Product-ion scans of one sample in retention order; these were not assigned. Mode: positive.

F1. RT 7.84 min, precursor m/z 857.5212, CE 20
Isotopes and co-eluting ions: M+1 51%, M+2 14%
mz,intensity
203.106,1
244.030,2
244.043,1
246.029,1
246.044,2
312.018,1
312.097,1
378.086,1
448.155,4
707.449,1
720.436,1
801.616,1
855.491,15
855.528,13
855.557,4
857.519,100

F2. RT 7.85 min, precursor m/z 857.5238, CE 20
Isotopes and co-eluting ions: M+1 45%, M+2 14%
mz,intensity
147.121,1
244.044,1
246.040,3
253.160,2
310.010,1
312.018,3
314.084,3
314.099,1
378.077,2
380.073,2
393.075,1
583.060,1
583.477,1
592.494,1
771.607,1
855.497,5
855.525,8
857.526,100

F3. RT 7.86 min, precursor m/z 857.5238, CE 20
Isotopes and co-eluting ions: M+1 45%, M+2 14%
mz,intensity
121.110,1
177.977,1
184.077,1
244.032,4
246.035,3
246.046,1
304.338,2
307.233,2
310.013,1
312.108,1
314.106,1
380.079,1
517.209,1
568.594,1
656.714,1
739.686,1
855.520,14
857.525,100

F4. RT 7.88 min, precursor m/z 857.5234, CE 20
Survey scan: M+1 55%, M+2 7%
mz,intensity
229.130,1
244.029,1
246.024,1
246.046,3
311.021,2
312.006,1
312.095,3
314.099,2
321.770,1
338.723,1
352.068,1
382.154,1
420.172,1
499.889,1
651.330,1
855.524,2
855.556,1
857.513,100

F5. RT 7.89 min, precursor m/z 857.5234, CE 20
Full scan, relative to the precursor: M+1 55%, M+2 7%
mz,intensity
187.149,1
241.959,1
246.038,3
257.052,1
310.022,2
312.018,1
312.087,3
314.100,3
381.097,1
446.124,2
449.139,1
540.395,2
578.501,2
603.475,1
707.441,2
855.497,4
855.543,9
857.532,100

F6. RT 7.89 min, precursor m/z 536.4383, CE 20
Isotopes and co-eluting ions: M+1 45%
mz,intensity
105.073,27
119.090,74
121.099,38
121.108,30
133.095,76
135.116,53
143.088,28
156.092,23
157.097,41
159.117,32
175.144,52
177.166,49
197.131,34
209.140,28
213.163,26
225.163,100
255.195,27
444.358,51

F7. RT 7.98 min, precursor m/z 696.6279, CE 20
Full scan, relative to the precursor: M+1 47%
mz,intensity
151.078,78
152.077,11
153.088,11
161.088,11
175.114,18
177.096,17
191.105,15
205.126,19
263.232,10
413.303,15
413.332,13
417.371,100
418.377,48
455.351,16
679.553,13
679.584,13
679.614,21
680.604,26

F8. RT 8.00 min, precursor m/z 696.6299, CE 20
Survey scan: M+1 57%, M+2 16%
mz,intensity
139.086,13
151.073,38
151.081,43
153.044,12
161.094,18
175.114,14
189.131,16
191.229,11
205.118,21
263.236,10
397.346,11
399.369,11
413.301,32
414.322,12
417.374,100
417.399,26
418.373,51
679.606,23

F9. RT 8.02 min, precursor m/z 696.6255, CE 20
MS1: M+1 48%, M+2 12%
mz,intensity
151.077,100
153.093,15
175.105,15
175.115,15
189.131,23
205.127,13
263.242,11
413.312,20
415.315,11
415.339,12
415.374,14
417.366,65
417.385,52
418.379,13
455.340,13
455.361,9
661.595,9
680.576,11

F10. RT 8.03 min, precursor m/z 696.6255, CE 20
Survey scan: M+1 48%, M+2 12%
mz,intensity
109.100,17
151.078,84
152.085,14
161.098,23
175.114,59
189.123,23
189.134,15
191.110,22
261.214,23
277.208,14
400.363,22
413.319,20
414.314,55
417.366,100
418.378,54
455.351,15
661.610,20
679.608,17

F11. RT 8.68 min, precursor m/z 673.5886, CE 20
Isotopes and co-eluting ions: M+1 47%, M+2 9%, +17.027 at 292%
mz,intensity
107.082,26
109.103,53
135.107,47
149.132,26
162.139,23
164.140,44
187.146,30
201.164,26
215.193,33
253.207,35
254.191,27
255.212,100
295.243,24
305.300,40
327.299,26
391.309,55
393.358,39
673.579,71

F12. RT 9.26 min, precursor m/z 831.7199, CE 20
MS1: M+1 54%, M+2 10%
mz,intensity
135.077,7
151.074,85
153.073,24
167.056,22
175.110,8
178.097,7
191.099,26
191.109,11
205.126,63
272.144,12
299.132,25
301.131,30
400.375,22
401.377,12
415.356,100
416.357,64
431.344,10
831.711,71

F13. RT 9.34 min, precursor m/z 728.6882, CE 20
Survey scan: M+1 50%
mz,intensity
151.072,16
151.080,17
152.076,4
153.090,11
399.378,4
417.372,100
418.375,32
419.374,6
445.330,5
711.632,11
711.681,16
712.685,9

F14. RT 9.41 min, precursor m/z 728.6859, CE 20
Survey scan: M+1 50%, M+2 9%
mz,intensity
151.075,36
153.087,6
417.363,100
418.375,17
418.394,7
711.644,6
711.677,7
714.664,5

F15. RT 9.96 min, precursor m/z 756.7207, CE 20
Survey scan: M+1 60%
mz,intensity
139.079,7
151.074,40
153.089,6
153.098,4
184.078,6
417.368,100
417.384,34
418.371,41
739.696,30
740.715,22

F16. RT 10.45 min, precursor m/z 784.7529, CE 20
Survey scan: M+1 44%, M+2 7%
mz,intensity
151.077,44
152.080,7
153.096,9
178.853,7
184.078,5
203.141,5
247.894,6
399.357,8
417.365,100
417.380,81
418.367,31
418.387,18
767.717,26
768.719,7

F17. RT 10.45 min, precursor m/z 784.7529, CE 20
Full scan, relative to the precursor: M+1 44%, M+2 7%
mz,intensity
151.077,42
152.077,4
153.087,6
336.000,9
417.364,49
417.378,100
418.355,9
418.377,22
501.432,6
767.735,17
768.714,11

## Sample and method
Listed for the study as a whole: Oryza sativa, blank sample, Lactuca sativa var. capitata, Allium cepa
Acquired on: Waters Xevo G2 Q-Tof
This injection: organism: Cucurbita pepo var. melopepo; tissue: pericarp
Data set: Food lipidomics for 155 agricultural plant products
